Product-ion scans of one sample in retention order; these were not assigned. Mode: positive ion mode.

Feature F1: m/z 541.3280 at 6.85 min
• <104.1075, 61>
• <146.9809, 11>
• <184.0737, 4>
• <339.2884, 9>
• <485.2598, 100>
• <486.2614, 7>

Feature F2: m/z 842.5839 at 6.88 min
• <104.1073, 24>
• <485.2627, 30>
• <486.2646, 6>
• <544.3349, 100>
• <545.3387, 29>
• <546.3409, 6>

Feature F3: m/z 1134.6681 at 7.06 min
• <106.0501, 26>
• <155.0080, 5>
• <168.0041, 6>
• <191.1290, 5>
• <260.0482, 11>
• <341.3028, 67>
• <342.3039, 18>
• <343.3032, 5>
• <354.2898, 6>
• <421.2181, 6>
• <421.2760, 18>
• <422.2732, 5>
• <508.3027, 37>
• <509.3052, 15>
• <510.3000, 5>
• <526.3157, 100>
• <527.2596, 6>
• <527.3114, 44>
• <528.3253, 11>
• <548.2852, 8>
• <550.3845, 7>
• <570.2825, 5>

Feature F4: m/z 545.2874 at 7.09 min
• <104.1066, 61>
• <184.0730, 100>
• <185.0766, 3>
• <189.9876, 3>
• <207.9956, 12>
• <341.3028, 18>
• <443.2672, 4>
• <461.2628, 29>
• <530.3676, 5>

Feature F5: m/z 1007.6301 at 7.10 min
• <216.0609, 4>
• <341.3026, 100>
• <342.3084, 19>
• <464.3026, 3>
• <482.3196, 37>
• <483.3282, 8>
• <526.3134, 6>

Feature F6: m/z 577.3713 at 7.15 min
• <115.0415, 14>
• <119.0893, 8>
• <125.0001, 8>
• <137.0585, 98>
• <138.0626, 9>
• <141.0111, 10>
• <161.0604, 34>
• <163.0763, 13>
• <177.0897, 100>
• <178.0948, 9>
• <179.0656, 12>
• <184.0744, 29>
• <191.1080, 27>
• <202.0647, 6>
• <203.0709, 20>
• <217.1250, 7>
• <233.0813, 9>
• <234.0800, 6>
• <243.0659, 6>
• <259.0581, 6>
• <277.0717, 14>
• <466.3537, 11>

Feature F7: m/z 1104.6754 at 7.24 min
• <216.0576, 4>
• <341.2946, 18>
• <342.2964, 6>
• <421.2633, 3>
• <464.3065, 15>
• <465.3146, 5>
• <482.3144, 100>
• <483.3180, 30>
• <484.3153, 3>

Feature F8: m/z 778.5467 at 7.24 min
• <155.0081, 9>
• <173.0191, 3>
• <184.0707, 29>
• <189.1133, 3>
• <198.0286, 4>
• <216.0257, 4>
• <216.0623, 17>
• <227.1028, 3>
• <310.3069, 10>
• <311.3004, 3>
• <341.2269, 6>
• <341.2961, 100>
• <342.2974, 20>
• <343.3171, 4>
• <421.2459, 5>
• <422.2704, 4>
• <464.3095, 22>
• <465.3014, 6>
• <482.3141, 32>
• <483.3263, 15>
• <484.3142, 8>
• <526.2761, 5>

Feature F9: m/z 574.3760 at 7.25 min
• <86.1035, 8>
• <104.0947, 11>
• <104.1095, 19>
• <116.0704, 5>
• <121.1031, 4>
• <125.0050, 10>
• <141.0706, 4>
• <177.0962, 4>
• <184.0774, 100>
• <185.0269, 5>
• <185.0709, 7>
• <201.0753, 4>
• <205.0983, 4>
• <258.1146, 6>
• <259.9307, 4>
• <295.1282, 4>
• <314.1595, 4>
• <318.1232, 5>

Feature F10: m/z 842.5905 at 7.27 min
• <146.9778, 14>
• <341.2380, 4>
• <341.3009, 9>
• <487.2201, 9>
• <487.2783, 52>
• <488.2767, 11>
• <489.2842, 3>
• <546.3483, 100>
• <547.3552, 35>
• <548.3048, 4>
• <548.3542, 10>

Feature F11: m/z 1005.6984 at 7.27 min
• <99.1263, 4>
• <143.1139, 4>
• <184.0695, 81>
• <185.0773, 4>
• <215.1324, 5>
• <341.2911, 4>
• <375.1576, 4>
• <411.1998, 3>
• <418.1245, 3>
• <421.2603, 4>
• <438.3305, 4>
• <464.3020, 9>
• <482.3085, 7>
• <522.8475, 4>
• <523.3478, 5>
• <524.3595, 100>
• <525.3615, 33>
• <526.2651, 5>
• <526.3618, 5>
• <546.3403, 15>
• <662.3750, 4>

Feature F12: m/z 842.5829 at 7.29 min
• <104.1119, 5>
• <117.0747, 5>
• <120.0514, 5>
• <120.0788, 5>
• <136.0427, 4>
• <146.9759, 4>
• <184.0705, 5>
• <234.1418, 4>
• <285.1532, 5>
• <337.1737, 4>
• <390.1743, 4>
• <463.3145, 4>
• <487.2731, 50>
• <488.2926, 13>
• <546.2659, 6>
• <546.3466, 100>
• <547.3682, 11>
• <548.2779, 6>
• <548.3626, 7>
• <687.3148, 4>

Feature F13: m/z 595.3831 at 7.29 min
• <81.0697, 5>
• <85.0257, 5>
• <105.0739, 7>
• <109.0573, 7>
• <111.0660, 6>
• <123.0403, 7>
• <125.1316, 6>
• <135.0788, 6>
• <137.0578, 19>
• <151.0743, 6>
• <163.0718, 15>
• <177.0867, 34>
• <178.0929, 8>
• <191.1027, 15>
• <201.0775, 5>
• <203.0698, 10>
• <209.1010, 5>
• <233.0828, 6>
• <259.0582, 7>
• <277.0648, 11>
• <313.1494, 100>
• <319.2308, 7>

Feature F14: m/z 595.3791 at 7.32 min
• <102.0483, 5>
• <123.0442, 6>
• <135.0813, 7>
• <137.0577, 22>
• <147.1134, 8>
• <151.0739, 63>
• <152.0787, 9>
• <161.0531, 6>
• <175.0743, 16>
• <177.0900, 16>
• <178.1004, 6>
• <191.1043, 19>
• <203.0644, 5>
• <205.1181, 7>
• <206.1213, 6>
• <217.0810, 16>
• <241.0878, 5>
• <313.1510, 100>
• <469.1891, 5>
• <480.3065, 6>
• <481.3546, 8>
• <537.2941, 7>

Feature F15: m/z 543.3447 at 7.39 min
• <86.0960, 4>
• <104.1070, 57>
• <146.9807, 8>
• <341.3047, 7>
• <487.2766, 100>
• <488.2836, 7>

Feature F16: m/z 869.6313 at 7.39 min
• <104.1047, 16>
• <487.2795, 19>
• <488.2770, 5>
• <524.3712, 4>
• <546.3519, 100>
• <547.3568, 25>
• <548.3575, 4>

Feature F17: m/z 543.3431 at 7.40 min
• <104.1075, 59>
• <146.9816, 4>
• <487.2762, 100>
• <488.2769, 8>
• <506.3573, 3>

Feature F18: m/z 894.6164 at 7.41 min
• <104.1084, 44>
• <105.1104, 4>
• <120.0831, 5>
• <130.0866, 4>
• <184.0729, 5>
• <194.8849, 5>
• <199.1823, 4>
• <229.1537, 5>
• <243.1582, 4>
• <487.2793, 45>
• <488.2397, 4>
• <488.2794, 6>
• <524.3654, 4>
• <543.3393, 4>
• <546.1812, 4>
• <546.3528, 100>
• <547.3515, 26>

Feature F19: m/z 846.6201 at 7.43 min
• <104.1053, 25>
• <105.1093, 5>
• <174.0777, 3>
• <388.2642, 4>
• <487.2785, 33>
• <488.2699, 6>
• <546.3510, 100>
• <547.3557, 30>
• <548.3601, 3>
• <761.6715, 3>

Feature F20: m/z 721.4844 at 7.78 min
• <125.0986, 5>
• <153.1283, 4>
• <156.0794, 4>
• <171.0983, 4>
• <179.0540, 5>
• <184.0709, 48>
• <187.1440, 4>
• <215.0450, 4>
• <244.1947, 4>
• <319.2264, 4>
• <337.2347, 33>
• <339.1292, 5>
• <344.2552, 4>
• <363.2495, 9>
• <364.2456, 6>
• <383.2554, 5>
• <407.1724, 3>
• <407.2353, 53>
• <408.2516, 10>
• <409.2394, 5>
• <703.4894, 3>
• <721.4886, 100>

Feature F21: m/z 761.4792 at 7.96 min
• <86.0997, 1>
• <148.0031, 1>
• <184.0716, 3>
• <189.1603, 1>
• <286.1299, 1>
• <398.2078, 1>
• <434.2621, 2>
• <435.2717, 1>
• <471.3626, 1>
• <531.2777, 1>
• <618.4276, 1>
• <620.4034, 1>
• <646.4173, 1>
• <664.4226, 4>
• <665.4205, 1>
• <717.3788, 1>
• <717.4684, 2>
• <718.4551, 2>
• <743.3881, 1>
• <743.4517, 1>
• <744.4764, 1>
• <761.4803, 100>

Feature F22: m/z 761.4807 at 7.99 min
• <129.0850, 1>
• <184.0742, 14>
• <186.0708, 2>
• <215.1402, 2>
• <235.1037, 2>
• <239.1554, 2>
• <284.2708, 2>
• <285.1097, 2>
• <294.2593, 2>
• <363.2084, 2>
• <413.2913, 2>
• <434.2628, 2>
• <436.2669, 2>
• <477.0282, 2>
• <481.2739, 3>
• <483.2540, 2>
• <664.4234, 4>
• <665.4274, 3>
• <717.4645, 4>
• <743.4839, 2>
• <758.4629, 1>
• <761.4844, 100>

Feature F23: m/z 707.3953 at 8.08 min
• <83.0500, 6>
• <124.9977, 5>
• <151.0351, 6>
• <177.1195, 6>
• <184.0714, 100>
• <185.0757, 6>
• <205.0775, 5>
• <293.2508, 5>
• <439.2716, 5>
• <487.1499, 5>
• <707.3919, 60>

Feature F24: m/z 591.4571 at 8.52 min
• <151.1470, 2>
• <159.0981, 2>
• <172.1303, 1>
• <177.0545, 2>
• <179.1045, 1>
• <201.1600, 1>
• <217.1909, 1>
• <227.0612, 1>
• <277.2121, 2>
• <293.2065, 28>
• <294.2120, 4>
• <307.2356, 2>
• <314.1963, 2>
• <318.1364, 2>
• <321.2376, 17>
• <322.2074, 3>
• <322.2465, 5>
• <421.2961, 1>
• <519.2146, 1>
• <589.3862, 2>
• <589.4177, 2>
• <591.4612, 100>

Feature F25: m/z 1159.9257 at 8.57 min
• <591.4535, 100>
• <592.4658, 41>
• <593.4616, 13>

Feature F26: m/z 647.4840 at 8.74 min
• <223.1239, 4>
• <226.0966, 4>
• <240.0347, 4>
• <282.8536, 4>
• <303.2288, 4>
• <315.1130, 4>
• <333.2446, 9>
• <334.2363, 5>
• <337.2346, 100>
• <338.2365, 15>
• <339.2395, 7>
• <351.2064, 5>
• <385.2734, 5>
• <647.4770, 17>

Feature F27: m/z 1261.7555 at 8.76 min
• <186.0742, 5>
• <204.0856, 19>
• <366.1374, 100>
• <367.1384, 18>

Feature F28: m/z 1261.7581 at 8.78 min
• <204.0855, 20>
• <366.1388, 100>
• <367.1411, 16>
• <368.1445, 4>

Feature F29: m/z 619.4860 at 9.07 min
• <145.1050, 8>
• <269.9446, 7>
• <289.9403, 27>
• <290.9282, 10>
• <321.2378, 30>
• <322.2422, 7>
• <331.9520, 9>
• <337.2285, 16>
• <351.9478, 8>
• <353.9500, 8>
• <393.9664, 18>
• <415.9737, 10>
• <455.9923, 17>
• <475.9796, 13>
• <477.9842, 40>
• <539.9510, 9>
• <540.0046, 100>
• <541.0055, 10>
• <557.9706, 7>
• <558.0143, 12>
• <617.4680, 24>
• <619.4825, 45>

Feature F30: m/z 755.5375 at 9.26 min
• <117.0933, 8>
• <118.0852, 3>
• <133.0909, 7>
• <149.1167, 3>
• <184.0717, 100>
• <233.1777, 6>
• <331.2174, 4>
• <373.1817, 3>
• <732.5159, 3>
• <752.5332, 3>

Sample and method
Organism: Mus musculus
Mass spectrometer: maXis
Sample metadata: health: healthy; method: C18 reverse phase, ESI positive, maXis Impact HD; material: ileum; treatment: vehicle gavage; background: antibiotic treated (ampicillin, vancomycin, neomycin, metronidazole); extract: methanol-water (7:3)
Title: Antibiotic Mice All Tissue
